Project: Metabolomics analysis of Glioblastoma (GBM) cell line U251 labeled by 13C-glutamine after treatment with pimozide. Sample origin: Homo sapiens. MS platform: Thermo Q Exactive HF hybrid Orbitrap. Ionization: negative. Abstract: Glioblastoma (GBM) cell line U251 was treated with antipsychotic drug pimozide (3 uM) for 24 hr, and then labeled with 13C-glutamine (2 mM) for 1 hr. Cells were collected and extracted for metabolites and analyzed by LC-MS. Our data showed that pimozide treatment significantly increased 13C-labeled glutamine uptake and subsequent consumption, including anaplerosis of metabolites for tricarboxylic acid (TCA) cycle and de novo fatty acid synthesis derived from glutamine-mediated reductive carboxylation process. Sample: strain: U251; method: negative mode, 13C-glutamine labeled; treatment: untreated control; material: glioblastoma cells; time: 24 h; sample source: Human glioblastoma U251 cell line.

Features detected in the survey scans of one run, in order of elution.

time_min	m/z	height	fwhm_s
22.12	128.960	2.8e5	1
22.12	614.869	2.2e5	1
22.12	456.845	2.2e5	1
22.12	522.837	2.1e5	1
22.12	480.890	2.0e5	1
22.12	602.850	1.7e5	1
22.12	318.874	7.7e5	1
22.12	342.919	7.1e5	1
22.12	274.931	5.9e5	1
22.12	320.870	4.1e5	1
22.12	325.906	3.4e5	1
22.12	344.914	3.2e5	1
22.12	544.821	3.1e5	1
22.12	394.891	2.8e5	1
22.12	332.895	2.2e5	1
22.12	252.883	2.0e5	2
22.12	326.903	1.9e5	1
22.13	257.918	5.1e5	1
22.13	476.834	4.5e5	1
22.13	99.926	3.4e5	1
22.13	104.929	3.1e5	1
22.13	478.830	3.0e5	1
22.13	129.936	2.6e5	1
22.13	546.817	2.1e5	1
22.13	276.927	2.0e5	1
22.13	490.849	1.8e5	1
22.13	158.978	1.7e5	1
22.13	143.924	1.2e6	1
22.13	206.944	8.6e5	1
22.13	148.939	7.6e5	2
22.13	173.926	6.1e5	1
22.13	408.846	5.1e5	1
22.13	362.875	4.7e5	3
22.13	410.842	3.9e5	1
22.13	344.851	3.8e5	1
22.13	354.875	3.6e5	1
22.13	208.940	3.4e5	1
22.13	337.861	3.3e5	1
22.13	250.887	3.3e5	2
22.13	356.870	3.0e5	1
22.13	245.947	2.8e5	5
22.13	196.922	2.6e5	1
22.13	422.862	2.3e5	1
22.13	191.924	2.3e5	1
22.13	163.897	2.2e5	1
22.13	115.929	2.1e5	1
22.13	351.866	2.0e5	1
22.13	419.854	1.8e5	1
22.13	119.908	1.7e5	1
22.13	339.857	1.7e5	1
22.13	424.858	1.7e5	1
22.13	189.931	1.2e6	2
22.13	225.897	9.8e5	2
22.13	187.942	6.5e5	5
22.13	90.933	6.5e5	2
22.13	138.891	6.1e5	2
22.13	182.900	5.1e5	2
22.13	145.919	4.6e5	1
22.13	330.830	4.2e5	1
22.13	332.826	3.5e5	1
22.13	145.942	3.4e5	2
22.13	150.935	2.9e5	2
22.13	184.896	2.9e5	2
22.13	186.932	2.3e5	2
22.13	229.937	2.2e5	3
22.13	140.887	2.1e5	2
22.13	220.988	2.1e5	2
22.13	179.903	2.0e5	2
22.13	230.956	7.2e5	2
22.13	174.956	7.1e5	2
22.13	256.955	5.0e5	2
22.13	128.975	3.1e5	2
22.13	323.872	2.9e5	1
22.13	204.956	2.8e5	2
22.13	170.833	3.5e5	1
22.13	338.859	2.9e5	2
22.13	172.831	2.5e5	1
22.13	168.836	2.3e5	1
22.14	167.837	3.6e5	2
22.14	171.831	2.7e5	2
22.14	169.834	5.0e5	2
22.15	158.847	4.3e5	2
22.15	161.842	1.8e5	2
22.16	166.833	2.4e5	2
22.16	258.818	1.6e5	7
22.16	259.815	8.3e5	7
22.16	256.822	1.6e5	7
22.16	221.903	3.7e5	5
22.17	223.900	1.6e5	5
22.17	68.014	2.4e5	142
22.18	193.815	1.3e6	4
22.18	163.847	6.5e5	6
22.18	165.844	2.2e5	5
22.18	123.878	2.1e5	6
22.18	203.799	2.1e5	4
22.19	180.900	7.5e5	33
22.19	161.850	6.7e5	5
22.19	136.910	3.4e5	35
22.19	203.844	7.3e5	6
22.19	198.808	5.4e5	4
22.19	196.811	4.5e5	4
22.19	183.834	4.0e5	7
22.19	219.862	3.8e5	8
22.19	100.933	2.9e5	5
22.19	129.867	2.8e5	6
22.19	86.008	2.7e5	79
22.19	213.873	2.4e5	8
22.20	177.845	3.4e5	6
22.20	179.841	1.5e6	6
22.20	181.837	1.3e6	7
22.20	211.830	3.7e5	6
22.20	114.934	1.9e5	6
22.20	144.923	1.8e5	5
22.22	117.929	4.4e5	6
22.23	222.830	4.2e5	3
22.23	224.827	4.1e5	3
22.24	189.869	7.1e5	8
22.24	265.850	5.4e5	10
22.24	221.842	3.2e5	9
22.24	219.845	4.3e5	10
22.24	191.866	3.9e5	8
22.24	232.859	2.1e5	3
22.25	267.847	4.1e5	9
22.25	100.961	2.4e5	5
22.25	232.764	1.6e5	6
22.26	214.880	5.6e5	5
22.26	143.865	2.8e5	5
22.26	141.868	4.7e5	5
22.26	216.878	1.6e5	5
22.26	185.866	1.7e5	5
22.30	138.860	2.5e5	12
22.30	123.902	1.6e5	22
22.30	210.876	2.5e5	6
22.30	68.996	2.3e5	9
22.30	197.890	4.8e5	10
22.30	172.868	3.9e5	82
22.30	135.971	3.7e5	11
22.34	258.915	2.3e5	26
22.35	207.919	1.7e5	22
22.36	178.959	1.7e5	73
22.41	360.412	1.7e5	27
22.41	337.410	2.8e5	28
22.42	204.956	3.1e5	46
22.45	182.903	2.1e5	20
22.45	184.900	1.9e5	21
22.45	187.929	1.1e6	32
22.47	188.933	6.1e5	41
22.47	191.931	4.0e5	39
22.47	326.830	3.0e5	24
22.49	143.939	4.4e5	32
22.49	350.874	2.6e5	22
22.50	336.858	1.0e6	22
22.50	308.863	3.7e5	25
22.50	321.871	1.8e5	31
22.50	240.911	1.7e5	32
22.52	204.944	1.4e6	36
22.52	160.954	5.0e5	36
22.53	102.949	1.2e6	40
22.55	209.926	5.6e5	39
22.55	307.855	4.9e5	32
22.55	116.964	1.9e5	32
22.55	233.930	1.9e5	70
22.55	87.925	1.7e5	40
22.56	152.979	1.2e6	37
22.56	192.993	1.6e5	50
22.57	199.898	3.9e5	61
22.60	144.943	3.2e5	43
22.60	249.941	5.9e5	52
22.61	197.902	2.6e5	72
22.62	102.976	9.4e5	51
22.62	221.947	2.1e5	47
22.62	236.928	1.7e5	57
22.68	172.937	2.8e5	65
22.69	150.983	1.7e5	57
23.16	86.008	2.0e5	5
